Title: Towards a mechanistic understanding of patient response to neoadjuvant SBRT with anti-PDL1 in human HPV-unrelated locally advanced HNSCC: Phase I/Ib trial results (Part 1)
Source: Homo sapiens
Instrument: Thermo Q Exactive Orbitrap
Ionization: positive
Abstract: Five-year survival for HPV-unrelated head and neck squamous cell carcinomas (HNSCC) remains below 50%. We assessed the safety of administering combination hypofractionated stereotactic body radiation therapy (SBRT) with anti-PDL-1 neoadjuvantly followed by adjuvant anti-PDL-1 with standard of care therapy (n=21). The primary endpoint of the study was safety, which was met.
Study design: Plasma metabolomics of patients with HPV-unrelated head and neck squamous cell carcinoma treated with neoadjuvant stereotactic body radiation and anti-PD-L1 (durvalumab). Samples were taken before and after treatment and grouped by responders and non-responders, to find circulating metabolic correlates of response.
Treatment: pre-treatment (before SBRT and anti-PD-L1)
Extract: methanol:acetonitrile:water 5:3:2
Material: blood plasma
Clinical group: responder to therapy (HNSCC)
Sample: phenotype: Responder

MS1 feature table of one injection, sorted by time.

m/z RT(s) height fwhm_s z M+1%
126.537 50 3.6e4 4 - -
152.032 50 3.1e4 4 - -
174.957 50 3.1e4 12 - -
283.919 50 2.9e4 2 - -
159.065 50 2.5e4 9 - -
97.065 50 2.3e4 8 - -
236.998 51 1.8e5 5 - -
335.977 51 7.4e4 3 - -
182.948 51 3.0e4 3 - -
95.032 51 2.6e4 4 - -
281.248 51 2.5e4 2 - -
111.008 51 6.3e4 5 - -
272.008 51 4.3e4 5 - -
276.987 51 3.4e4 3 - -
129.018 51 2.9e5 4 - -
242.982 51 2.9e5 5 1 9
147.029 51 2.5e5 3 - -
175.024 51 2.1e5 3 - -
139.003 51 1.1e5 4 - -
302.019 51 9.3e4 13 - -
291.951 51 6.3e4 7 - -
219.966 51 5.7e4 6 - -
176.030 51 5.3e4 8 - -
115.029 51 4.5e4 8 - -
180.951 51 4.1e4 9 - -
97.534 51 4.1e4 9 - -
155.082 51 3.8e4 60 - -
168.123 51 3.0e4 36 - -
128.062 51 2.6e4 2 - -
201.149 51 2.2e4 5 - -
157.013 52 6.1e4 4 - -
190.988 52 5.3e4 13 - -
137.065 52 3.9e4 64 - -
157.021 52 3.5e4 5 - -
153.949 52 3.3e4 11 - -
121.065 52 2.9e4 13 - -
128.082 52 2.7e4 49 - -
138.091 52 2.5e4 4 - -
107.086 52 2.6e4 14 - -
168.013 53 1.1e5 11 - -
147.044 53 9.3e4 7 - -
166.058 53 6.0e4 7 - -
167.963 53 5.2e4 13 - -
170.982 53 2.8e4 10 - -
165.091 53 2.7e4 21 - -
612.162 53 2.5e4 4 - -
205.107 53 2.5e4 4 - -
199.133 53 2.4e4 11 - -
126.092 53 2.2e4 3 - -
190.979 54 1.4e5 18 - -
199.046 54 4.9e4 10 - -
90.508 54 3.1e4 33 - -
288.004 54 2.4e4 6 - -
196.008 54 4.8e4 11 - -
140.996 54 2.0e4 6 - -
169.977 55 1.6e5 40 - -
214.004 55 1.3e5 13 - -
192.976 55 8.8e4 16 - -
151.950 55 5.3e4 13 - -
100.012 55 4.4e4 44 - -
100.511 55 4.0e4 40 - -
209.154 55 3.1e4 12 - -
162.007 55 2.8e4 5 - -
224.128 55 2.7e4 17 - -
161.970 55 2.6e4 9 - -
143.082 55 2.5e4 9 - -
131.071 55 2.4e4 10 - -
144.998 55 2.3e4 7 - -
113.964 55 2.6e5 52 - -
137.988 55 2.2e5 40 - -
114.972 55 1.4e5 47 - -
111.985 55 1.0e5 43 - -
149.953 55 7.3e4 18 - -
194.975 55 5.8e4 13 - -
123.117 55 4.0e4 60 - -
171.138 55 3.7e4 59 - -
169.960 55 3.5e4 12 - -
96.962 55 3.4e4 48 - -
174.957 55 3.0e4 7 - -
171.959 55 2.5e4 9 - -
97.065 55 2.5e4 4 - -
211.169 55 2.2e4 3 - -
109.522 55 2.2e4 3 - -
153.055 55 2.0e4 4 - -
82.066 56 3.1e4 24 - -
241.179 56 1.8e4 4 - -
172.993 56 2.7e4 10 - -
128.062 57 2.2e4 4 - -
121.040 58 3.1e4 18 - -
99.513 59 1.0e5 42 - -
126.972 59 6.5e4 52 - -
84.960 59 6.0e4 48 - -
178.991 59 3.9e4 52 - -
146.961 59 3.2e4 45 - -
127.967 59 2.6e4 6 - -
211.169 59 2.4e4 4 - -
118.034 59 2.0e4 5 - -
174.113 59 1.9e4 3 - -
111.021 59 2.9e5 39 - -
154.990 59 2.8e5 56 - -
182.985 59 2.3e5 48 - -
218.139 59 2.0e5 6 - -
145.035 59 1.9e5 45 - -
162.058 59 1.5e5 12 - -
153.998 59 1.4e5 27 - -
262.038 59 1.1e5 5 - -
141.959 59 1.1e5 51 - -
184.986 59 1.1e5 39 - -
324.217 59 9.8e4 21 - -
139.988 59 8.7e4 40 - -
194.118 59 7.5e4 9 - -
181.026 59 7.2e4 13 - -
141.983 59 6.5e4 39 - -
205.086 59 5.8e4 53 - -
116.002 59 5.6e4 34 - -
141.051 59 5.4e4 50 - -
104.031 59 5.1e4 30 - -
145.032 59 5.0e4 13 - -
232.980 59 4.5e4 15 - -
208.040 59 4.1e4 36 - -
435.170 59 3.5e4 34 - -
510.186 59 3.1e4 4 - -
157.989 59 2.8e4 8 - -
117.960 59 2.8e4 33 - -
197.117 59 2.8e4 3 - -
130.159 59 2.7e4 9 - -
155.975 59 2.6e4 22 - -
139.087 59 2.6e4 9 - -
137.071 59 2.5e4 11 - -
126.537 59 2.4e4 6 - -
181.988 59 2.2e4 2 - -
85.077 60 2.1e5 50 - -
226.084 60 6.2e4 10 - -
167.082 60 2.5e4 7 - -
138.091 60 2.4e4 12 - -
194.081 60 2.0e4 5 - -
162.007 60 3.0e4 34 - -
124.041 60 2.5e4 10 - -
225.185 60 2.3e4 2 - -
180.102 60 2.2e4 8 - -
794.887 61 2.6e4 2 - -
159.006 61 2.2e4 5 - -
249.054 62 2.9e4 2 - -
130.982 62 1.7e4 3 - -
125.003 62 2.2e4 2 - -
188.128 62 2.0e4 4 - -
71.050 63 1.9e4 5 - -
109.029 63 2.4e4 5 - -
118.034 63 2.0e4 3 - -
220.064 64 5.1e4 6 - -
129.091 64 2.1e4 7 - -
143.082 64 1.9e4 2 - -
122.547 64 1.9e5 35 - -
102.533 65 3.0e4 38 - -
171.077 65 2.4e4 6 - -
129.102 65 2.3e4 5 - -
138.066 65 2.9e4 56 - -
130.008 66 2.7e5 46 - -
131.049 66 5.8e4 21 - -
247.129 66 4.0e4 6 - -
520.140 66 3.5e4 40 - -
684.203 66 3.0e4 20 - -
126.537 66 2.9e4 8 - -
374.098 66 2.8e4 14 - -
132.004 66 2.7e4 29 - -
253.216 66 2.6e4 21 - -
131.071 66 2.5e4 7 - -
103.087 66 2.4e4 29 - -
128.062 66 2.3e4 8 - -
107.071 66 2.3e4 7 - -
164.930 66 2.2e4 4 - -
125.043 66 2.2e4 8 - -
207.985 66 2.0e4 2 - -
463.131 66 2.3e5 67 - -
186.981 66 3.9e4 35 - -
197.993 66 3.2e4 33 - -
174.957 66 2.5e4 8 - -
197.117 66 2.3e4 5 - -
195.968 66 2.3e4 2 - -
99.056 66 1.2e5 62 - -
149.060 66 1.0e5 24 - -
299.062 66 8.8e4 48 - -
199.029 66 7.5e4 42 - -
117.055 66 7.4e4 61 - -
271.227 66 6.9e4 65 - -
322.077 66 5.5e4 8 - -
95.086 66 5.2e4 65 - -
301.141 66 3.8e4 36 - -
92.523 66 3.3e4 33 - -
121.102 66 2.8e4 37 - -
594.158 66 2.7e4 7 - -
199.133 66 2.6e4 4 - -
211.169 66 2.5e4 13 - -
111.522 66 2.4e4 12 - -
118.035 66 2.4e4 4 - -
281.247 66 2.4e4 3 - -
193.123 66 2.3e4 8 - -
595.136 66 2.2e4 4 - -
133.101 66 2.2e4 2 - -
209.154 66 2.2e4 2 - -
